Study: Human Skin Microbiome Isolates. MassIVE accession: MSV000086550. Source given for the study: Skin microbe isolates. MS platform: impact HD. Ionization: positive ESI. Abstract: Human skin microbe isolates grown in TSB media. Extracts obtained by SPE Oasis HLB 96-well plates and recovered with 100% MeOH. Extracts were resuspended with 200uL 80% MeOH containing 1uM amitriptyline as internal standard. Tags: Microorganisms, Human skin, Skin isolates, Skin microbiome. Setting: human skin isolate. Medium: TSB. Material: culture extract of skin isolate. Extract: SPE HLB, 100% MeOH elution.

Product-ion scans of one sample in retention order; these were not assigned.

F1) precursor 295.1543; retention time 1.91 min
m/z=91.027 | int=2063
m/z=110.047 | int=313
m/z=119.025 | int=2133
m/z=120.030 | int=334
m/z=136.053 | int=10000
m/z=137.056 | int=811

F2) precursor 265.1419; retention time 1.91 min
m/z=72.052 | int=5146
m/z=84.054 | int=669
m/z=86.070 | int=491
m/z=92.997 | int=503
m/z=103.031 | int=1030
m/z=107.023 | int=592
m/z=110.048 | int=610
m/z=120.057 | int=10000
m/z=121.059 | int=882
m/z=130.979 | int=1681
m/z=132.936 | int=1184
m/z=146.075 | int=965
m/z=148.993 | int=1243
m/z=150.946 | int=900
m/z=164.965 | int=977
m/z=166.064 | int=870
m/z=167.002 | int=468
m/z=231.108 | int=515

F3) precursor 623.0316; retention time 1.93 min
m/z=289.932 | int=658
m/z=290.916 | int=467
m/z=291.928 | int=429
m/z=331.945 | int=1330
m/z=351.951 | int=933
m/z=353.947 | int=450
m/z=373.957 | int=457
m/z=393.963 | int=2291
m/z=413.971 | int=1602
m/z=415.967 | int=1331
m/z=455.983 | int=2025
m/z=457.978 | int=657
m/z=475.989 | int=2279
m/z=477.985 | int=3856
m/z=540.004 | int=10000
m/z=541.006 | int=1005
m/z=558.015 | int=3224
m/z=623.031 | int=8158

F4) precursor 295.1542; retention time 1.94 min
m/z=91.028 | int=1884
m/z=119.026 | int=1976
m/z=120.029 | int=243
m/z=136.053 | int=10000
m/z=137.056 | int=648

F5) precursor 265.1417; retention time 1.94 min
m/z=72.052 | int=3750
m/z=91.024 | int=614
m/z=92.994 | int=534
m/z=103.028 | int=491
m/z=110.047 | int=951
m/z=112.005 | int=652
m/z=120.057 | int=10000
m/z=121.058 | int=1079
m/z=130.979 | int=1042
m/z=132.937 | int=700
m/z=133.008 | int=508
m/z=148.990 | int=780
m/z=163.000 | int=572
m/z=164.967 | int=422
m/z=166.067 | int=2452
m/z=167.003 | int=673
m/z=175.023 | int=465
m/z=211.130 | int=502

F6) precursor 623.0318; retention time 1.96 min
m/z=269.924 | int=485
m/z=287.936 | int=458
m/z=289.932 | int=740
m/z=331.944 | int=1072
m/z=351.952 | int=950
m/z=353.947 | int=520
m/z=373.956 | int=462
m/z=393.964 | int=2285
m/z=413.971 | int=1584
m/z=415.966 | int=1413
m/z=455.983 | int=2029
m/z=457.980 | int=659
m/z=475.990 | int=2413
m/z=477.985 | int=3919
m/z=540.004 | int=10000
m/z=541.005 | int=816
m/z=558.015 | int=3311
m/z=623.031 | int=8317

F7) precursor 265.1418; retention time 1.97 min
m/z=72.053 | int=4592
m/z=103.029 | int=650
m/z=110.047 | int=754
m/z=112.004 | int=580
m/z=120.057 | int=10000
m/z=121.060 | int=679
m/z=129.078 | int=561
m/z=130.044 | int=481
m/z=130.978 | int=1364
m/z=131.024 | int=561
m/z=132.935 | int=868
m/z=133.013 | int=456
m/z=146.076 | int=1101
m/z=148.990 | int=1210
m/z=150.957 | int=446
m/z=164.969 | int=551
m/z=166.068 | int=1334
m/z=211.127 | int=555

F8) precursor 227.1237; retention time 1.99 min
m/z=86.033 | int=8350
m/z=92.994 | int=2383
m/z=106.983 | int=2098
m/z=114.032 | int=3630
m/z=114.067 | int=4116
m/z=123.000 | int=3591
m/z=124.997 | int=3562
m/z=125.048 | int=10000
m/z=130.978 | int=3218
m/z=135.002 | int=4690
m/z=136.089 | int=4243
m/z=136.996 | int=3286
m/z=153.117 | int=2913
m/z=155.009 | int=2450
m/z=170.049 | int=4458
m/z=181.079 | int=6851
m/z=199.127 | int=3584
m/z=227.123 | int=9976

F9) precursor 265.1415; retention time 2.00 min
m/z=72.052 | int=4275
m/z=103.029 | int=828
m/z=110.046 | int=576
m/z=112.005 | int=1108
m/z=112.966 | int=448
m/z=118.993 | int=448
m/z=120.057 | int=10000
m/z=121.058 | int=1046
m/z=130.980 | int=1220
m/z=132.938 | int=1181
m/z=146.076 | int=1226
m/z=148.989 | int=873
m/z=150.949 | int=912
m/z=164.966 | int=666
m/z=166.066 | int=851
m/z=167.006 | int=459
m/z=191.032 | int=442
m/z=211.128 | int=493

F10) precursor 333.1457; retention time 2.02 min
m/z=86.070 | int=245
m/z=101.046 | int=660
m/z=118.041 | int=612
m/z=130.042 | int=543
m/z=132.058 | int=1017
m/z=144.060 | int=1068
m/z=146.038 | int=5586
m/z=147.042 | int=928
m/z=159.071 | int=3291
m/z=160.076 | int=276
m/z=170.040 | int=728
m/z=187.126 | int=331
m/z=188.052 | int=10000
m/z=189.055 | int=1124
m/z=205.081 | int=823

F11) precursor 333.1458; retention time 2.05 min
m/z=101.045 | int=681
m/z=118.041 | int=577
m/z=130.042 | int=317
m/z=132.059 | int=630
m/z=142.045 | int=257
m/z=143.048 | int=288
m/z=144.059 | int=906
m/z=145.061 | int=266
m/z=146.039 | int=4631
m/z=147.041 | int=243
m/z=159.071 | int=2532
m/z=160.075 | int=289
m/z=170.040 | int=531
m/z=188.052 | int=10000
m/z=189.057 | int=1000
m/z=205.079 | int=737

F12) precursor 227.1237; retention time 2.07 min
m/z=68.020 | int=1747
m/z=86.033 | int=8701
m/z=86.069 | int=1553
m/z=92.993 | int=1885
m/z=106.984 | int=1456
m/z=114.030 | int=4683
m/z=114.068 | int=2289
m/z=123.000 | int=1792
m/z=124.995 | int=2412
m/z=125.048 | int=10000
m/z=135.000 | int=2450
m/z=136.089 | int=4917
m/z=153.081 | int=2598
m/z=154.102 | int=1241
m/z=170.049 | int=3750
m/z=181.079 | int=5723
m/z=199.127 | int=3240
m/z=227.123 | int=9150

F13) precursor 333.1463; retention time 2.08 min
m/z=86.069 | int=212
m/z=101.045 | int=1263
m/z=118.041 | int=569
m/z=130.043 | int=351
m/z=132.059 | int=756
m/z=142.043 | int=267
m/z=144.059 | int=1183
m/z=146.039 | int=4504
m/z=147.040 | int=406
m/z=159.071 | int=3081
m/z=160.075 | int=558
m/z=167.003 | int=214
m/z=170.043 | int=626
m/z=187.125 | int=351
m/z=188.052 | int=10000
m/z=189.057 | int=773
m/z=205.081 | int=771

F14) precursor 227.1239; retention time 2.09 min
m/z=68.021 | int=1827
m/z=86.033 | int=9209
m/z=86.069 | int=1910
m/z=92.994 | int=2710
m/z=112.003 | int=1611
m/z=114.030 | int=3362
m/z=114.067 | int=4839
m/z=123.000 | int=1887
m/z=124.996 | int=3792
m/z=125.047 | int=9531
m/z=135.000 | int=2634
m/z=136.090 | int=4822
m/z=153.080 | int=3906
m/z=153.118 | int=2107
m/z=170.049 | int=3389
m/z=181.079 | int=5601
m/z=199.127 | int=3723
m/z=227.123 | int=10000

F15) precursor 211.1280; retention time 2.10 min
m/z=70.036 | int=7632
m/z=86.070 | int=1614
m/z=98.034 | int=5234
m/z=104.988 | int=1311
m/z=114.067 | int=4814
m/z=123.000 | int=2502
m/z=130.978 | int=1103
m/z=135.002 | int=2622
m/z=137.015 | int=666
m/z=138.106 | int=7363
m/z=153.045 | int=1487
m/z=154.053 | int=10000
m/z=155.136 | int=1729
m/z=166.103 | int=995
m/z=167.133 | int=1076
m/z=183.132 | int=4700
m/z=194.103 | int=867
m/z=211.127 | int=7651

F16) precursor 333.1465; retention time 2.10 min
m/z=101.046 | int=661
m/z=110.047 | int=289
m/z=118.041 | int=411
m/z=130.044 | int=387
m/z=130.979 | int=256
m/z=132.058 | int=735
m/z=142.044 | int=311
m/z=143.053 | int=216
m/z=144.059 | int=833
m/z=146.038 | int=4338
m/z=147.043 | int=388
m/z=159.072 | int=2422
m/z=170.042 | int=547
m/z=181.081 | int=207
m/z=187.127 | int=311
m/z=188.053 | int=10000
m/z=189.056 | int=659
m/z=205.080 | int=911

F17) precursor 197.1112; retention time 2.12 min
m/z=70.036 | int=4253
m/z=70.929 | int=1209
m/z=72.051 | int=1355
m/z=72.909 | int=1112
m/z=98.034 | int=2927
m/z=98.948 | int=2400
m/z=116.962 | int=1263
m/z=124.089 | int=5464
m/z=124.995 | int=1215
m/z=126.055 | int=1082
m/z=132.935 | int=3008
m/z=141.117 | int=1853
m/z=150.949 | int=2157
m/z=153.045 | int=2169
m/z=154.053 | int=10000
m/z=159.006 | int=747
m/z=169.114 | int=3518
m/z=197.110 | int=4106

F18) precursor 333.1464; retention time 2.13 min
m/z=86.069 | int=290
m/z=101.046 | int=569
m/z=110.046 | int=415
m/z=118.041 | int=660
m/z=129.080 | int=402
m/z=130.041 | int=346
m/z=132.058 | int=844
m/z=142.043 | int=369
m/z=143.053 | int=289
m/z=144.059 | int=845
m/z=146.039 | int=4194
m/z=147.043 | int=488
m/z=159.072 | int=2642
m/z=170.041 | int=426
m/z=188.053 | int=10000
m/z=189.055 | int=1033
m/z=190.056 | int=235
m/z=205.081 | int=891

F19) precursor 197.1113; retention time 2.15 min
m/z=70.036 | int=4470
m/z=72.051 | int=1763
m/z=72.907 | int=1001
m/z=98.034 | int=3313
m/z=98.949 | int=3804
m/z=100.049 | int=1266
m/z=116.961 | int=2115
m/z=124.089 | int=6372
m/z=124.996 | int=1146
m/z=132.935 | int=3250
m/z=141.118 | int=1896
m/z=142.931 | int=1479
m/z=150.948 | int=2966
m/z=153.045 | int=1688
m/z=154.053 | int=10000
m/z=168.961 | int=945
m/z=169.114 | int=2563
m/z=197.110 | int=3030

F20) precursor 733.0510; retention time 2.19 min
m/z=115.011 | int=521
m/z=130.979 | int=4082
m/z=148.991 | int=2864
m/z=167.003 | int=1562
m/z=223.032 | int=432
m/z=376.690 | int=269
m/z=376.719 | int=337
m/z=377.009 | int=5259
m/z=378.008 | int=275
m/z=386.011 | int=1231
m/z=397.026 | int=377
m/z=602.021 | int=1231
m/z=622.028 | int=10000
m/z=623.033 | int=1428
m/z=641.002 | int=449
m/z=644.012 | int=6104
m/z=645.016 | int=1164
m/z=697.992 | int=283

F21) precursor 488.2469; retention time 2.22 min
m/z=70.036 | int=4419
m/z=86.033 | int=2644
m/z=86.068 | int=1465
m/z=115.062 | int=2771
m/z=120.057 | int=5869
m/z=129.079 | int=3540
m/z=130.029 | int=1749
m/z=143.062 | int=1251
m/z=143.098 | int=1971
m/z=147.055 | int=2976
m/z=155.060 | int=3142
m/z=171.059 | int=3896
m/z=217.118 | int=5225
m/z=218.120 | int=1370
m/z=244.114 | int=10000
m/z=245.116 | int=5259
m/z=341.172 | int=6104
m/z=342.175 | int=2510

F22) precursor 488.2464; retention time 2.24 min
m/z=70.036 | int=2864
m/z=84.054 | int=1758
m/z=86.069 | int=1136
m/z=110.047 | int=1477
m/z=115.062 | int=2715
m/z=120.056 | int=4653
m/z=127.063 | int=2698
m/z=129.080 | int=2267
m/z=130.026 | int=2195
m/z=143.060 | int=2273
m/z=147.056 | int=2236
m/z=155.061 | int=1854
m/z=171.058 | int=2625
m/z=217.118 | int=4146
m/z=244.116 | int=10000
m/z=245.115 | int=4216
m/z=341.173 | int=8198
m/z=342.179 | int=1148

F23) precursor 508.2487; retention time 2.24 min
m/z=70.037 | int=1565
m/z=86.034 | int=1057
m/z=110.046 | int=10000
m/z=127.063 | int=1213
m/z=129.078 | int=1841
m/z=143.061 | int=835
m/z=155.061 | int=3291
m/z=169.076 | int=1172
m/z=171.058 | int=1879
m/z=189.067 | int=1545
m/z=209.085 | int=969
m/z=213.106 | int=1550
m/z=226.105 | int=1343
m/z=227.098 | int=3992
m/z=286.160 | int=1024
m/z=310.165 | int=1209
m/z=391.203 | int=2317
m/z=508.247 | int=2588

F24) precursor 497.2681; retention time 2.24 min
m/z=70.036 | int=2201
m/z=84.053 | int=1091
m/z=86.033 | int=1172
m/z=86.068 | int=1042
m/z=110.046 | int=1091
m/z=127.063 | int=5674
m/z=129.079 | int=2273
m/z=155.061 | int=8423
m/z=169.114 | int=1327
m/z=171.056 | int=1993
m/z=199.088 | int=1062
m/z=212.124 | int=1332
m/z=213.072 | int=1270
m/z=226.102 | int=1192
m/z=230.098 | int=10000
m/z=231.101 | int=1487
m/z=244.116 | int=1438
m/z=301.139 | int=1307

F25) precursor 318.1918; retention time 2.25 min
m/z=60.014 | int=226
m/z=70.036 | int=389
m/z=72.051 | int=1401
m/z=84.054 | int=374
m/z=86.069 | int=570
m/z=87.028 | int=830
m/z=91.028 | int=213
m/z=110.047 | int=431
m/z=114.067 | int=2085
m/z=120.057 | int=391
m/z=129.080 | int=590
m/z=130.977 | int=514
m/z=136.054 | int=507
m/z=159.093 | int=10000
m/z=160.097 | int=881
m/z=187.090 | int=299

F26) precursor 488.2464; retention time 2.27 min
m/z=70.036 | int=2354
m/z=115.062 | int=1587
m/z=120.058 | int=4929
m/z=127.064 | int=1637
m/z=129.079 | int=2344
m/z=130.027 | int=2102
m/z=143.059 | int=1450
m/z=143.096 | int=1227
m/z=147.055 | int=3557
m/z=155.061 | int=2239
m/z=171.056 | int=2435
m/z=183.132 | int=2394
m/z=201.088 | int=1231
m/z=217.118 | int=3884
m/z=244.115 | int=10000
m/z=245.115 | int=3315
m/z=341.172 | int=8496
m/z=342.174 | int=2590

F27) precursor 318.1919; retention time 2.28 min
m/z=70.036 | int=359
m/z=72.052 | int=1793
m/z=84.053 | int=533
m/z=86.069 | int=559
m/z=87.028 | int=396
m/z=110.046 | int=375
m/z=114.068 | int=1418
m/z=115.065 | int=270
m/z=120.058 | int=428
m/z=129.080 | int=594
m/z=159.093 | int=10000
m/z=160.096 | int=387

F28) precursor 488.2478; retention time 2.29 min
m/z=70.035 | int=5034
m/z=115.062 | int=2200
m/z=120.058 | int=5337
m/z=129.080 | int=2218
m/z=130.028 | int=3140
m/z=147.055 | int=7173
m/z=171.057 | int=2710
m/z=183.131 | int=5981
m/z=201.089 | int=2218
m/z=217.117 | int=3752
m/z=229.084 | int=2878
m/z=244.114 | int=10000
m/z=245.114 | int=3374
m/z=260.146 | int=2283
m/z=341.172 | int=6826
m/z=342.175 | int=5181
m/z=357.206 | int=3330
m/z=488.247 | int=2205

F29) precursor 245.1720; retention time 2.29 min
m/z=70.036 | int=1318
m/z=84.017 | int=844
m/z=84.052 | int=808
m/z=86.069 | int=10000
m/z=91.025 | int=637
m/z=98.034 | int=1566
m/z=98.950 | int=540
m/z=103.030 | int=646
m/z=110.045 | int=717
m/z=116.048 | int=505
m/z=120.057 | int=3057
m/z=130.030 | int=530
m/z=148.991 | int=535
m/z=153.043 | int=717
m/z=154.053 | int=3025
m/z=167.097 | int=495
m/z=172.093 | int=571
m/z=176.099 | int=520

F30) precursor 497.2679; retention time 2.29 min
m/z=70.036 | int=4197
m/z=86.034 | int=1276
m/z=86.069 | int=1021
m/z=115.062 | int=1194
m/z=127.065 | int=4558
m/z=129.079 | int=3181
m/z=136.054 | int=1009
m/z=141.084 | int=827
m/z=143.060 | int=1588
m/z=155.062 | int=5415
m/z=156.063 | int=1272
m/z=171.058 | int=1519
m/z=189.071 | int=928
m/z=212.124 | int=931
m/z=213.071 | int=2566
m/z=230.098 | int=10000
m/z=231.104 | int=1342
m/z=269.150 | int=781
